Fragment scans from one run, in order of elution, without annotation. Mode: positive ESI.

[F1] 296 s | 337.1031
Ion m/z	height [%]
81.0705	26
308.0940	100
315.8918	30

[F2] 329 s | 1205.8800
Ion m/z	height [%]
86.0964	51
104.1080	7
125.0008	3
146.9818	38
184.0733	100
185.0784	4

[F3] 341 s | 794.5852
Ion m/z	height [%]
86.0964	16
124.9998	3
146.9817	14
184.0733	100
185.0768	3

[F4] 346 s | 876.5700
Ion m/z	height [%]
57.0706	3
86.0964	29
95.0862	5
125.0012	4
146.9818	48
184.0734	100
625.5278	6

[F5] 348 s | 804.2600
Ion m/z	height [%]
86.0964	10
146.9818	19
184.0733	7
237.0790	100
238.0796	18
239.0803	5
311.0970	4
623.4993	4

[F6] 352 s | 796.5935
Ion m/z	height [%]
86.0964	20
124.9999	4
146.9818	20
184.0734	100
185.0771	6

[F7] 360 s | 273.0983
Ion m/z	height [%]
70.8786	48
87.0447	52
88.0762	100
145.8179	42
190.0663	47
191.7798	46
203.1461	44
256.2672	66

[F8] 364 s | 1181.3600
Ion m/z	height [%]
51.9529	4
71.0736	7
86.0964	53
146.9817	80
150.8254	4
184.0734	100
203.8510	4
247.7228	5
280.1884	4
393.6511	5
515.8270	5
576.0467	5
612.2013	5
621.4559	5
714.7575	5
758.0238	4

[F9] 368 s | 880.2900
Ion m/z	height [%]
86.0965	7
104.1079	4
146.9815	9
181.0735	4
184.0735	33
185.0787	6
237.0571	5
237.0789	100
238.0796	32
239.0806	20
305.9801	9

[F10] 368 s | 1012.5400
Ion m/z	height [%]
51.9314	4
83.0861	4
86.0964	41
114.9344	4
142.9698	4
146.9816	100
184.0769	4
472.4094	5
489.8651	5
537.4904	6
625.5265	11
808.6045	5

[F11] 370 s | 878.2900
Ion m/z	height [%]
86.0964	18
95.0862	3
146.9817	30
181.0735	4
184.0734	43
237.0455	3
237.0790	100
238.0795	17
239.0794	3
311.1019	4

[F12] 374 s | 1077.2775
Ion m/z	height [%]
73.0476	28
86.0972	22
91.0573	100
146.9816	40
167.0560	17
285.0110	15
287.0084	11
299.0659	25
300.0643	9
301.0614	13
355.0760	23
356.0755	13
357.0759	32
358.0716	9
359.0320	8
360.0315	9
361.0316	21
362.0291	9

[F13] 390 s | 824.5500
Ion m/z	height [%]
86.0964	29
125.0008	4
146.9820	21
162.9579	8
184.0734	100
185.0795	8

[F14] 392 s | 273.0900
Ion m/z	height [%]
52.9890	1
62.9823	1
87.0447	1
90.9772	1
102.8662	2
150.1046	2
196.8264	1
273.0937	100

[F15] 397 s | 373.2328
Ion m/z	height [%]
59.0464	6
76.0673	6
90.9766	100
222.1629	6
327.2263	92
328.2334	12
373.2356	20

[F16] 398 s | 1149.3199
Ion m/z	height [%]
63.9449	6
67.9949	5
73.0474	12
86.0973	42
91.0574	59
116.9944	6
146.9818	100
167.0573	9
184.0736	63
285.0121	12
286.0146	9
299.0628	10
301.9956	7
355.0718	18
359.0314	11
370.2129	8
427.1326	7
1045.9023	7

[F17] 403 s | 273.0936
Ion m/z	height [%]
70.0993	1
87.0444	1
105.9079	1
113.8577	1
150.1046	2
199.9389	1
273.0937	100

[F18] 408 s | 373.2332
Ion m/z	height [%]
83.8786	5
90.9765	100
200.1057	6
242.9196	5
327.2265	93
328.2337	7
373.2383	26

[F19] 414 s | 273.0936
Ion m/z	height [%]
54.0169	1
87.0447	2
88.0767	1
97.9322	1
150.1033	2
184.8631	1
273.0937	100

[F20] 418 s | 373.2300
Ion m/z	height [%]
90.9764	100
160.9932	7
187.1374	6
196.1819	7
327.2266	95
328.2331	11

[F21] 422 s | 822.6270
Ion m/z	height [%]
86.0964	25
146.9818	27
162.9573	5
184.0733	100
185.0794	7

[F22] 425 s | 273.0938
Ion m/z	height [%]
73.0826	1
87.0445	3
150.1036	2
203.1433	1
273.0937	100

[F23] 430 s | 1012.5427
Ion m/z	height [%]
83.0860	4
86.0964	30
95.0859	3
146.9816	100
493.1400	3
625.5313	12
808.5889	5
986.0365	4

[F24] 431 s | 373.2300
Ion m/z	height [%]
90.9765	100
145.9135	5
181.8705	7
277.2155	5
327.2260	82
328.2327	7

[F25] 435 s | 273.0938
Ion m/z	height [%]
87.0449	1
150.1033	2
210.1906	1
233.0793	1
256.2655	1
273.0938	100

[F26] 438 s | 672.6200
Ion m/z	height [%]
50.0506	4
73.0109	4
86.9380	5
87.0446	7
119.9704	4
278.1824	5
404.8566	5
672.6265	100

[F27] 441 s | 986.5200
Ion m/z	height [%]
57.0706	4
73.0632	3
81.0704	3
86.0965	40
95.0864	4
121.1020	3
146.9818	100
355.9874	3
428.9549	3
577.5240	5
599.5066	4
782.5823	14

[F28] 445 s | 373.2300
Ion m/z	height [%]
90.9765	100
91.9234	5
154.9933	5
275.7921	6
327.2255	82
328.2339	22
350.9659	6
370.9179	6

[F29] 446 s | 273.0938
Ion m/z	height [%]
77.0099	1
87.0445	2
88.0764	1
90.9770	2
102.0811	1
150.1033	2
246.7996	1
273.0936	100

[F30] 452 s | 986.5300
Ion m/z	height [%]
71.0860	3
81.0704	3
83.0860	4
86.0964	33
95.0861	4
146.9816	100
165.8781	3
290.7318	4
467.2630	4
599.5052	6
699.4294	4
782.5806	14
783.5845	5
840.8396	4

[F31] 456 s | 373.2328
Ion m/z	height [%]
87.0563	4
90.9766	91
191.1561	5
327.2259	100
328.2336	12

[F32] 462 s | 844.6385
Ion m/z	height [%]
86.0963	22
124.9998	5
146.9817	11
184.0732	100
185.0772	5

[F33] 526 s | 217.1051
Ion m/z	height [%]
128.9522	5
146.9632	4
172.9541	7
176.9353	7
176.9742	11
177.9699	3
193.9472	9
194.9184	3
194.9435	100
194.9848	3
195.9431	12
200.1281	19
212.9541	8
217.1049	16

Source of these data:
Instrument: Q Exactive
Preparation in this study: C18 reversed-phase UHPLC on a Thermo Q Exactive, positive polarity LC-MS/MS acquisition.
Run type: standard
Method: C18 RP-UHPLC, positive mode, Q Exactive
Data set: ONR HumanStudy
